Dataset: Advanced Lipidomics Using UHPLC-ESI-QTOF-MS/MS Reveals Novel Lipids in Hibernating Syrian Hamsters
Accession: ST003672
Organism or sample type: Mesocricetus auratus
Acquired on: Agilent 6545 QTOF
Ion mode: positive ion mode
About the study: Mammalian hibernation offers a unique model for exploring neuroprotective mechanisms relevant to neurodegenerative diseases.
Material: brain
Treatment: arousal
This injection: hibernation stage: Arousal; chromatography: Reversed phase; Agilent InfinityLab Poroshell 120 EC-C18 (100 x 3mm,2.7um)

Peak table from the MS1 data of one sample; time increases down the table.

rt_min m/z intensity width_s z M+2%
1.73 332.331 3.9e3 9 1 -
1.73 281.247 2.6e3 7 1 -
1.73 373.295 2.3e3 7 1 -
1.73 371.327 1.5e3 8 - -
1.73 299.258 8.4e2 11 - -
1.75 395.277 3.4e3 6 1 -
1.75 412.305 1.8e3 8 - -
1.75 521.394 1.0e3 4 - -
1.75 426.333 9.6e2 4 - -
1.75 347.257 9.5e2 8 - -
1.75 368.278 8.5e2 8 - -
1.75 441.788 8.2e2 5 - -
1.78 164.930 3.4e3 94 - -
1.78 454.347 2.3e3 212 - -
1.78 307.262 1.1e3 7 - -
1.80 398.313 5.5e3 153 - -
1.80 416.336 3.2e3 5 1 -
1.80 455.313 2.2e3 5 - -
1.80 383.327 2.0e3 6 1 -
1.80 415.320 1.7e3 6 - -
1.80 638.402 1.5e3 5 - -
1.80 468.309 1.4e3 6 - -
1.80 325.274 1.1e3 11 - -
1.80 694.428 1.0e3 9 1 -
1.80 710.424 8.4e2 10 - -
1.81 114.092 3.9e3 240 - -
1.81 360.289 1.9e3 7 - -
1.81 692.413 1.1e3 7 - -
1.83 618.338 1.7e3 5 - -
1.85 401.300 7.5e2 31 - -
1.85 678.398 7.2e2 7 - -
1.86 433.332 4.1e3 6 1 -
1.86 267.232 2.7e3 23 1 -
1.86 632.353 2.5e3 5 1 -
1.86 473.323 1.4e3 5 1 -
1.86 668.424 1.3e3 5 - -
1.86 325.234 1.0e3 24 - -
1.88 517.399 2.7e3 4 1 -
1.88 441.334 1.4e3 13 - -
1.90 288.290 5.2e3 7 1 -
1.90 452.277 3.8e3 7 - -
1.90 452.349 2.0e3 6 - -
1.90 178.123 1.6e3 162 - -
1.90 394.295 1.5e3 6 - -
1.90 682.356 1.1e3 8 1 -
1.90 135.044 1.1e3 84 - -
1.90 474.261 9.9e2 6 - -
1.90 365.227 7.2e2 10 - -
1.91 419.302 3.7e3 4 - -
1.91 373.295 2.0e3 5 - -
1.91 400.343 1.8e3 11 - -
1.91 298.274 1.5e3 7 1 -
1.91 379.241 1.1e3 5 - -
1.91 786.440 9.6e2 8 1 -
1.91 372.218 9.4e2 6 - -
1.93 652.417 3.3e3 6 1 -
1.93 477.355 2.9e3 5 1 -
1.93 364.252 2.3e3 5 - -
1.93 624.386 1.8e3 5 - -
1.93 228.179 1.6e3 126 - -
1.93 772.424 9.5e2 6 - -
1.93 668.377 9.3e2 8 - -
1.93 258.279 9.2e2 6 - -
1.93 413.337 8.3e2 19 - -
1.95 340.321 1.2e3 9 1 -
1.95 503.383 1.1e3 5 - -
1.95 366.217 9.5e2 6 - -
1.95 394.247 7.2e2 5 - -
1.95 361.224 7.2e2 71 - -
1.96 622.370 4.0e3 5 1 -
1.96 373.225 1.9e3 6 2 -
1.96 348.289 1.4e3 5 - -
1.96 516.306 9.3e2 10 - -
1.96 386.242 8.6e2 7 - -
1.96 428.380 7.9e2 20 - -
1.98 568.327 4.8e3 5 - -
1.98 576.290 1.3e3 5 - -
1.98 226.134 1.2e3 159 - -
1.98 387.240 9.5e2 8 - -
1.98 598.275 8.6e2 4 - -
1.98 124.024 8.2e2 130 - -
1.98 722.387 7.2e2 6 - -
2.00 638.401 4.9e3 5 1 -
2.00 442.339 2.9e3 89 1 -
2.00 650.400 9.5e2 7 - -
2.01 636.387 6.1e3 5 1 -
2.01 544.340 4.5e3 5 - -
2.01 432.350 2.8e3 5 1 -
2.01 390.321 2.5e3 4 - -
2.01 373.296 2.5e3 5 - -
2.01 500.379 2.0e3 211 - -
2.01 401.257 1.1e3 6 - -
2.01 415.351 8.8e2 17 - -
2.01 411.319 8.6e2 8 - -
2.01 469.380 7.7e2 4 - -
2.03 448.343 4.0e3 5 1 -
2.03 511.397 1.7e3 391 - -
2.03 455.348 8.9e2 62 - -
2.03 414.335 7.7e2 9 - -
2.03 400.248 7.7e2 6 - -
2.05 452.277 4.1e3 5 1 -
2.05 548.275 2.2e3 5 - -
2.06 666.434 4.3e3 6 1 -
2.06 316.234 1.0e3 107 - -
2.06 503.371 9.6e2 4 1 -
2.06 354.300 9.3e2 11 - -
2.06 662.402 8.6e2 6 - -
2.08 186.912 2.0e3 97 - -
2.08 415.319 1.9e3 6 1 -
2.08 498.282 1.3e3 6 - -
2.10 412.352 1.9e3 6 - -
2.10 715.367 1.7e3 5 1 -
2.10 455.346 1.1e3 22 - -
2.10 737.347 9.1e2 5 - -
2.11 524.276 4.0e3 5 1 -
2.11 390.267 2.5e3 7 - -
2.11 546.256 1.8e3 4 - -
2.13 594.340 3.9e3 6 1 -
2.13 580.324 3.8e3 6 1 -
2.13 375.276 1.7e3 6 1 -
2.13 616.322 9.5e2 5 - -
2.13 602.306 8.8e2 5 - -
2.15 478.292 1.6e3 6 - -
2.15 596.354 1.5e3 5 1 -
2.15 281.247 1.3e3 27 1 -
2.15 502.375 8.4e2 12 - -
2.16 531.415 2.2e3 4 - -
2.16 566.322 1.8e3 5 - -
2.16 332.963 1.6e3 4 - -
2.16 430.289 7.6e2 5 - -
2.16 638.367 7.3e2 16 - -
2.18 548.274 5.6e3 5 1 -
2.18 570.257 1.8e3 5 - -
2.18 339.290 1.3e3 7 - -
2.18 482.324 9.2e2 5 - -
2.20 449.324 3.3e3 5 1 -
2.20 391.271 1.9e3 6 1 -
2.20 400.352 1.7e3 6 - -
2.20 670.293 9.9e2 9 - -
2.20 581.312 8.9e2 4 - -
2.20 640.347 8.2e2 8 - -
2.20 413.253 7.7e2 6 - -
2.21 626.329 6.5e3 7 1 12
2.21 648.312 1.7e3 7 1 -
2.21 318.300 1.2e3 5 - -
2.21 537.366 1.2e3 4 - -
2.21 143.125 9.2e2 103 - -
2.21 688.417 8.9e2 7 - -
2.23 680.448 1.9e3 4 - -
2.23 542.321 9.9e2 4 - -
2.25 538.314 2.6e3 5 1 -
2.25 505.384 1.4e3 60 - -
2.25 285.335 7.7e2 36 - -
2.26 552.329 1.5e3 5 - -
2.26 385.305 1.5e3 17 1 -
2.26 272.259 9.7e2 14 - -
2.26 680.412 7.8e2 7 - -
2.28 652.381 1.4e3 11 1 -
2.28 574.312 1.0e3 5 - -
2.28 668.410 9.8e2 5 - -
2.28 802.400 8.4e2 6 - -
2.28 684.404 7.3e2 5 - -
2.30 666.397 2.8e3 5 1 -
2.30 654.395 8.4e2 4 - -
2.30 704.412 8.3e2 6 - -
2.31 580.360 2.9e3 7 - -
2.31 317.247 2.5e3 5 - -
2.31 478.293 2.2e3 6 1 -
2.31 496.421 1.9e3 61 - -
2.31 389.291 1.3e3 6 - -
2.31 718.428 9.1e2 17 - -
2.31 934.523 7.8e2 46 - -
2.33 600.469 2.0e3 9 - -
2.33 447.344 1.5e3 7 1 -
2.33 352.296 1.4e3 5 - -
2.33 493.293 1.3e3 6 - -
2.33 511.304 8.7e2 4 - -
2.35 455.299 3.9e3 7 1 -
2.35 401.291 3.7e3 7 1 -
2.35 333.243 1.3e3 5 - -
2.35 374.326 1.2e3 12 - -
2.35 519.415 1.2e3 4 - -
2.35 414.320 1.2e3 11 - -
2.35 662.367 8.7e2 10 - -
2.35 668.377 7.5e2 11 - -
2.36 680.448 1.8e3 6 1 -
2.36 508.339 1.4e3 6 1 -
2.36 692.448 1.3e3 8 1 -
2.36 610.371 1.2e3 7 1 -
2.36 391.297 1.1e3 5 - -
2.36 423.274 8.6e2 13 - -
2.38 473.373 5.2e3 6 1 10
2.38 415.320 2.5e3 8 - -
2.38 624.385 2.0e3 6 1 -
2.38 678.397 1.7e3 6 1 -
2.38 390.296 9.7e2 8 - -
2.38 437.303 9.1e2 4 - -
2.38 363.310 9.1e2 14 - -
2.38 251.185 7.8e2 80 - -
2.38 412.389 7.4e2 5 - -
